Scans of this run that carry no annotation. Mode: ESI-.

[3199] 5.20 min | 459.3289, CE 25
159.1034:5  174.9563:8  181.9104:4  214.9358:11  233.1584:4  254.9207:9  459.3288:100

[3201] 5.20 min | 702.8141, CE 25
112.9850:100  129.9917:39  150.8889:45  214.8723:92  278.9151:54  294.8879:90  304.9159:64

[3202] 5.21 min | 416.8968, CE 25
178.1663:19  212.9330:73  217.9540:22  280.9218:100  315.9500:17  318.9855:17  321.3575:18

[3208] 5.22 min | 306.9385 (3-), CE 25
81.8857:3  99.4735:3  99.8928:3  102.3862:4  102.6414:3  102.9561:100  106.3059:3  112.9850:15  125.8048:3  135.0858:3  141.4106:4  170.9444:10  174.9565:16  176.9596:12  214.9272:6  238.8770:16  238.9319:4  260.9330:13  278.9431:15  324.3544:3  443.0736:3  500.5134:4

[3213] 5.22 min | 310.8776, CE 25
146.9608:2  174.9559:100  242.9440:15  267.0312:1  282.8802:2  310.8746:3

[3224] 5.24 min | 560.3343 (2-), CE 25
88.2066:11  112.9847:16  113.7819:12  138.5874:12  165.1798:11  190.4454:10  215.5076:10  217.9542:14  225.2810:10  278.9166:24  288.9380:32  294.8834:13  312.9595:13  394.9008:12  457.5039:11  492.3485:100  560.3279:15

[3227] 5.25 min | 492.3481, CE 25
78.9581:4  83.9266:2  112.9855:2  140.0110:3  156.1447:2  174.9560:4  196.0381:14  216.0312:3  242.0930:2  288.9376:7  294.8871:2  295.3056:3  492.3483:100

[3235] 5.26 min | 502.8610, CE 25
102.9553:9  174.9559:54  304.9147:100  344.8951:10

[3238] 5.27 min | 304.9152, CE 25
146.9608:17  174.9558:100  248.9248:1  276.9200:1  304.9141:4

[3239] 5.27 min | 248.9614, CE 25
112.9849:100  136.9315:1  180.9120:12  180.9235:8  180.9726:3  198.9247:1

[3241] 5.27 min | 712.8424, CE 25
112.9845:15  174.9559:19  301.9525:10  304.9156:100  372.8467:7  372.9055:22  440.8936:11

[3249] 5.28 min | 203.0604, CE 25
81.8912:1  107.9194:1  111.0515:1  114.9378:7  115.9200:2  118.9658:11  129.0045:1  146.9611:3  156.9553:2  156.9992:7  158.9297:2  158.9975:6  161.0129:100  175.0645:1  184.8766:2  201.0450:2  203.0603:21

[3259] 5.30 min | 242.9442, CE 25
146.9608:27  148.9565:2  174.9559:100

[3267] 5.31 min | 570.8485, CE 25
112.9851:10  174.9560:42  215.1938:25  251.1699:10  304.9144:100  434.8735:43

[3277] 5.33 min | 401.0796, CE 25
112.9850:100  117.9075:10  174.9579:14  196.8858:13  200.9036:10  210.8505:11  211.9684:10  238.7775:11  248.9046:12  264.8759:23  264.9398:25  313.0995:24  331.1103:62  333.0050:14  357.0913:42

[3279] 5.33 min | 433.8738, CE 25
174.9558:100  372.9377:21  430.7141:23

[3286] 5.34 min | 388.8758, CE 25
82.0429:9  146.9602:8  174.9560:100  184.9495:13  252.9118:24  315.6784:9

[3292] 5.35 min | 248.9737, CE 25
112.9849:100  180.9120:12  180.9234:8  180.9730:3  198.9238:1  213.8627:1  248.9740:75

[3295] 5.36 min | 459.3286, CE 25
174.9555:8  216.1264:7  254.9258:7  459.3289:100

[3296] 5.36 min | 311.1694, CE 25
146.9608:9  174.9559:100  214.0367:1  223.0407:1  242.9444:4  282.8804:3  311.1700:6

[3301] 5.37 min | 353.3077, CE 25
148.9574:100  163.8403:9  174.9563:14  203.8815:9  216.9442:88  353.3086:24

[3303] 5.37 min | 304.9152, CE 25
146.9608:17  174.9559:100  276.9205:1  304.9153:3

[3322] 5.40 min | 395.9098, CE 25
126.9048:11  191.9465:100  259.9351:11  301.9443:18  319.9792:8

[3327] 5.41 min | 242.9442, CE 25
146.9608:27  148.9560:1  174.9559:100

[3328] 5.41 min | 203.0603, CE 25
113.0603:2  114.9378:7  115.9205:2  118.9657:10  129.0034:1  156.9558:1  156.9990:8  158.9975:4  161.0129:100  175.0659:3  184.8760:2  184.9501:3  201.0446:2  203.0606:24

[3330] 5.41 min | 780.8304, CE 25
112.9847:29  149.9123:19  191.0626:17  213.7522:64  304.9156:100  404.1142:19  411.8615:20  440.8932:30  707.1881:20

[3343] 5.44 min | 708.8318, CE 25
90.1262:33  112.9848:87  174.9554:52  214.1350:100  214.1564:56  284.9312:69  291.1590:40  300.9060:40  445.6600:38  657.4207:42

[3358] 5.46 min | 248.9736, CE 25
112.9849:100  136.9101:1  180.9122:14  180.9238:7  180.9727:3  220.9119:1  248.9740:82

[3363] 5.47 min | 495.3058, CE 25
84.0979:76  112.9848:76  142.0255:79  174.9562:57  188.1232:62  215.9776:85  222.9614:81  233.2661:72  290.9374:82  291.8857:100  303.3612:80  338.9904:65  401.7832:64

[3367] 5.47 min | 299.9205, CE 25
82.6884:34  102.2452:30  105.5465:29  187.9419:100  211.6197:36  231.9320:42  247.4903:36

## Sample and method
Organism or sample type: Homo sapiens
Instrument: ABI Sciex 6600 TripleTOF
Preparation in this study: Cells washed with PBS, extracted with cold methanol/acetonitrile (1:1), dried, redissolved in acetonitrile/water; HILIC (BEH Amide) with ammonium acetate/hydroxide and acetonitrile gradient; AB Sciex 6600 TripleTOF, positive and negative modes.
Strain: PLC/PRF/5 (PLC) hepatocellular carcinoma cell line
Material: Cultured cells
Genotype: circLARP2 knockout
This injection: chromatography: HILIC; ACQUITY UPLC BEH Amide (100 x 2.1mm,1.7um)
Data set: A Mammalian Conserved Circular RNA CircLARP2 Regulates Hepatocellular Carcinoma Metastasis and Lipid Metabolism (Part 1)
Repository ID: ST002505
